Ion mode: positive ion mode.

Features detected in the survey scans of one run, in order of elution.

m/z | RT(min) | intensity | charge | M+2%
649.652 | 16.51 | 8.9e1 | - | -
579.575 | 16.51 | 8.2e1 | - | -
631.597 | 16.51 | 8.0e1 | - | -
690.692 | 16.51 | 8.0e1 | - | -
563.543 | 16.51 | 7.4e1 | - | -
696.670 | 16.51 | 6.7e1 | - | -
615.556 | 16.51 | 5.8e1 | - | -
544.484 | 16.51 | 5.6e1 | - | -
509.489 | 16.51 | 4.1e1 | - | -
728.716 | 16.52 | 3.5e1 | - | -
522.514 | 16.53 | 9.5e1 | - | -
158.972 | 16.53 | 8.9e1 | - | -
647.610 | 16.53 | 8.0e1 | - | -
619.588 | 16.53 | 8.0e1 | - | -
508.493 | 16.53 | 6.8e1 | - | -
184.996 | 16.53 | 3.1e1 | - | -
324.336 | 16.53 | 2.2e1 | - | -
672.644 | 16.54 | 8.9e1 | - | -
406.344 | 16.54 | 8.5e1 | 1 | -
526.539 | 16.54 | 8.3e1 | - | -
628.583 | 16.54 | 7.7e1 | - | -
600.560 | 16.54 | 7.5e1 | - | -
661.645 | 16.55 | 8.1e1 | - | -
686.664 | 16.55 | 7.8e1 | - | -
533.493 | 16.55 | 4.6e1 | - | -
527.554 | 16.55 | 3.3e1 | - | -
338.346 | 16.56 | 4.4e1 | - | -
571.486 | 16.56 | 2.9e1 | - | -
341.261 | 16.56 | 2.0e1 | - | -
616.594 | 16.57 | 9.9e1 | - | -
674.680 | 16.57 | 8.2e1 | - | -
612.532 | 16.57 | 6.4e1 | - | -
443.336 | 16.57 | 3.1e1 | - | -
548.525 | 16.57 | 9.9e1 | - | -
595.603 | 16.57 | 9.4e1 | - | -
567.577 | 16.57 | 8.5e1 | - | -
656.619 | 16.57 | 7.4e1 | - | -
539.540 | 16.57 | 6.9e1 | - | -
706.703 | 16.57 | 6.0e1 | - | -
587.532 | 16.57 | 5.5e1 | - | -
678.691 | 16.58 | 9.4e1 | - | -
510.502 | 16.58 | 6.6e1 | - | -
498.917 | 16.58 | 4.1e1 | - | -
577.553 | 16.59 | 8.3e1 | - | -
492.454 | 16.59 | 3.1e1 | - | -
685.457 | 16.59 | 1.9e1 | - | -
652.650 | 16.60 | 9.0e1 | - | -
628.592 | 16.60 | 8.4e1 | - | -
666.667 | 16.60 | 8.1e1 | - | -
649.647 | 16.60 | 7.2e1 | - | -
600.542 | 16.60 | 6.6e1 | - | -
542.567 | 16.60 | 4.1e1 | - | -
731.708 | 16.60 | 3.5e1 | - | -
638.646 | 16.61 | 9.5e1 | - | -
690.705 | 16.61 | 8.5e1 | - | -
512.524 | 16.61 | 7.4e1 | - | -
535.498 | 16.61 | 5.4e1 | - | -
700.678 | 16.62 | 7.0e1 | - | -
665.684 | 16.62 | 5.9e1 | - | -
556.581 | 16.62 | 5.4e1 | - | -
653.626 | 16.62 | 5.2e1 | - | -
146.986 | 16.62 | 4.7e1 | - | -
647.639 | 16.62 | 7.8e1 | - | -
684.656 | 16.62 | 6.2e1 | - | -
655.602 | 16.62 | 5.5e1 | - | -
530.468 | 16.62 | 4.1e1 | - | -
507.479 | 16.62 | 3.2e1 | - | -
610.193 | 16.62 | 2.7e1 | - | -
486.511 | 16.62 | 2.6e1 | - | -
603.565 | 16.63 | 8.6e1 | - | -
688.667 | 16.63 | 8.4e1 | - | -
614.577 | 16.63 | 8.0e1 | - | -
406.338 | 16.63 | 7.6e1 | - | -
563.552 | 16.63 | 7.0e1 | - | -
549.518 | 16.63 | 6.0e1 | - | -
741.698 | 16.63 | 3.2e1 | - | -
357.266 | 16.63 | 2.4e1 | - | -
588.557 | 16.64 | 9.6e1 | - | -
631.601 | 16.64 | 7.7e1 | - | -
537.521 | 16.64 | 5.8e1 | - | -
469.929 | 16.64 | 3.4e1 | - | -
483.481 | 16.64 | 2.9e1 | - | -
690.687 | 16.65 | 8.0e1 | - | -
637.658 | 16.65 | 7.5e1 | - | -
362.941 | 16.65 | 5.9e1 | - | -
742.731 | 16.65 | 3.3e1 | - | -
678.691 | 16.66 | 8.1e1 | - | -
577.566 | 16.66 | 7.7e1 | - | -
498.925 | 16.66 | 4.7e1 | - | -
497.503 | 16.66 | 2.6e1 | - | -
764.778 | 16.66 | 2.3e1 | - | -
692.699 | 16.67 | 9.0e1 | - | -
430.920 | 16.67 | 9.0e1 | - | -
680.679 | 16.67 | 6.5e1 | - | -
484.488 | 16.67 | 4.0e1 | - | -
684.639 | 16.68 | 5.4e1 | - | -
560.526 | 16.68 | 8.1e1 | - | -
584.602 | 16.68 | 5.5e1 | - | -
716.716 | 16.68 | 5.1e1 | - | -
136.033 | 16.68 | 2.6e1 | - | -
